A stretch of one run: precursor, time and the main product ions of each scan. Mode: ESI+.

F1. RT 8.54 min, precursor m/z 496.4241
- [283.1782,1.00]
- [133.0862,0.98]
- [177.1108,0.66]
- [284.1827,0.45]

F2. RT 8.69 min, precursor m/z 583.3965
- [583.3918,1.00]

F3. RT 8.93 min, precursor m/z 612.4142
- [612.4164,1.00]
- [389.2528,0.06]
- [233.1736,0.06]

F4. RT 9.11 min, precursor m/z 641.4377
- [641.4368,1.00]

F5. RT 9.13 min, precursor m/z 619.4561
- [540.0082,1.00]
- [477.9918,0.42]
- [558.0189,0.34]
- [475.9939,0.21]
- [393.9702,0.21]
- [455.9909,0.18]
- [413.9809,0.14]
- [415.9710,0.11]
- [331.9539,0.11]
- [351.9596,0.08]
- [541.0105,0.07]
- [457.9875,0.06]
- [289.9443,0.05]
- [395.9682,0.05]
- [333.9512,0.04]
- [353.9528,0.04]
- [602.0275,0.04]
- [559.0175,0.04]
- [291.9370,0.03]
- [478.9980,0.03]
- [494.0039,0.03]

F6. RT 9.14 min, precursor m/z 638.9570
- [447.2924,1.00]

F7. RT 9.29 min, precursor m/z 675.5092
- [675.5032,1.00]
- [671.9659,0.03]

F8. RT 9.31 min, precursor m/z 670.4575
- [670.4583,1.00]
- [667.4073,0.05]
- [133.0847,0.05]

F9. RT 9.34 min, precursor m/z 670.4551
- [670.4573,1.00]
- [622.0432,0.04]
- [505.3354,0.04]
- [389.2569,0.04]

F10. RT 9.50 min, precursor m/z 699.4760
- [699.4811,1.00]
- [505.3394,0.06]
- [117.0909,0.04]

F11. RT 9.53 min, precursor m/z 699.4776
- [699.4781,1.00]
- [505.3392,0.05]
- [117.0919,0.04]
- [389.2507,0.04]

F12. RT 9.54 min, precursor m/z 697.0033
- [621.4251,1.00]

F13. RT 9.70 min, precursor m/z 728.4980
- [728.4997,1.00]
- [389.2505,0.05]

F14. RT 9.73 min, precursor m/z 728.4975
- [728.5001,1.00]
- [447.3020,0.04]
- [505.3372,0.02]

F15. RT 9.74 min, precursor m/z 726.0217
- [563.3769,1.00]
- [157.1030,0.96]
- [175.1358,0.91]
- [117.0914,0.86]
- [447.2921,0.69]

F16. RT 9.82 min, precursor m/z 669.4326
- [669.4302,1.00]
- [667.4145,0.07]
- [622.0417,0.06]
- [311.2971,0.04]

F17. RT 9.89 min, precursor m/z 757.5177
- [757.5177,1.00]
- [755.4572,0.08]
- [447.2949,0.06]
- [157.1034,0.05]

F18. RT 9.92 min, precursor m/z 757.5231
- [757.5197,1.00]
- [755.4553,0.04]
- [175.1358,0.03]
- [447.2897,0.03]
- [81.0316,0.03]
- [184.0711,0.03]
- [331.2130,0.03]
- [563.3840,0.03]
- [186.1220,0.03]
- [505.3339,0.02]
- [184.8872,0.02]
- [679.4548,0.02]

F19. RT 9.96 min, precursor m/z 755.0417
- [447.2891,1.00]
- [175.1337,0.65]
- [117.0889,0.46]

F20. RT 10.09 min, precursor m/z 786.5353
- [786.5384,1.00]
- [184.0709,0.07]
- [563.3712,0.03]
- [117.0926,0.03]
- [621.4233,0.03]

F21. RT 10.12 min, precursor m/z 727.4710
- [727.4732,1.00]
- [704.4573,0.05]
- [284.8144,0.05]
- [87.0421,0.04]
- [649.4099,0.04]

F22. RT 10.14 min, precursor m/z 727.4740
- [727.4724,1.00]
- [704.4719,0.07]
- [704.9614,0.06]
- [475.2888,0.03]
- [341.1972,0.03]

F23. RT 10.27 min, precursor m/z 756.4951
- [756.4905,1.00]
- [87.0457,0.09]
- [733.4785,0.06]
- [734.0048,0.05]
- [417.2515,0.04]

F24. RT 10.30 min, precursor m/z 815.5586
- [815.5614,1.00]
- [447.2997,0.05]
- [337.1063,0.04]
- [621.4232,0.03]
- [117.0902,0.03]
- [186.1267,0.03]
- [389.2526,0.03]
- [679.4581,0.03]
- [563.3729,0.02]
- [505.3419,0.02]
- [157.1046,0.02]
- [331.2138,0.02]

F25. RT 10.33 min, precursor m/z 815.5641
- [815.5623,1.00]
- [563.3773,0.03]
- [622.4222,0.03]
- [389.2546,0.02]
- [447.2971,0.02]
- [621.4188,0.02]
- [679.4620,0.02]
- [795.5435,0.02]
- [505.3306,0.02]
- [313.2002,0.02]
- [737.5015,0.02]
- [186.1255,0.02]
- [175.1331,0.02]
- [115.0772,0.01]
- [738.5214,0.01]

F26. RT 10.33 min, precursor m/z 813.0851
- [233.1763,1.00]
- [447.2920,0.82]
- [389.2517,0.80]
- [621.4199,0.71]
- [737.5027,0.58]
- [679.4514,0.56]
- [563.3852,0.53]
- [795.5432,0.50]
- [175.1356,0.49]
- [505.3329,0.47]
- [186.1181,0.45]
- [184.0725,0.41]
- [680.4702,0.39]

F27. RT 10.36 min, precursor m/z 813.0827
- [117.0924,1.00]
- [505.3424,0.98]
- [621.4131,0.85]
- [233.1774,0.80]
- [563.3884,0.80]
- [795.5358,0.71]
- [679.4559,0.71]
- [186.1245,0.70]
- [737.4999,0.63]
- [447.2969,0.61]

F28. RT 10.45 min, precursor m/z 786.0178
- [786.0175,1.00]
- [649.4101,0.04]
- [762.5057,0.04]
- [533.3384,0.03]
- [284.8148,0.03]
- [87.0432,0.03]
- [417.2408,0.03]
- [765.5085,0.03]
- [184.0733,0.03]
- [591.3657,0.03]
- [475.2895,0.03]

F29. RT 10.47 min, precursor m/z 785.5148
- [785.5137,1.00]
- [87.0444,0.06]
- [190.9030,0.05]
- [649.4269,0.04]
- [200.1245,0.04]
- [284.8171,0.03]
- [763.0240,0.03]
- [417.2430,0.03]
- [707.4597,0.03]
- [762.5112,0.03]
- [533.3256,0.03]
- [765.5037,0.03]
- [591.3737,0.03]
- [534.3423,0.02]
- [592.3739,0.02]

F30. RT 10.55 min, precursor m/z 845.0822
- [845.0833,1.00]
- [843.5818,0.08]
- [505.3368,0.03]
- [563.3742,0.03]
- [186.1267,0.03]
- [389.2472,0.03]
- [621.4247,0.03]
- [215.1473,0.02]
- [157.1223,0.02]
- [175.1323,0.02]
- [795.5547,0.02]
- [679.4652,0.02]
- [190.9018,0.02]
- [244.1686,0.02]
- [622.4216,0.02]
- [447.2962,0.02]
- [843.5037,0.02]
- [117.0904,0.02]
- [157.1035,0.02]

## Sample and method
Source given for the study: food fermentation metagenome
Instrument: maXis
Preparation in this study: Standard ethanol extraction; C18 reversed-phase UHPLC on a Bruker maXis Impact, positive polarity LC-MS/MS.
Food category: Cheese_goat_soft_bloomy
Material: bloomy cheese
Extract: ethanol
Method: C18 RP-UHPLC, positive, maXis Impact
Data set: GFOP - Food - Plate7 cheese
Tags: Global FoodOmics Food cheese untargeted
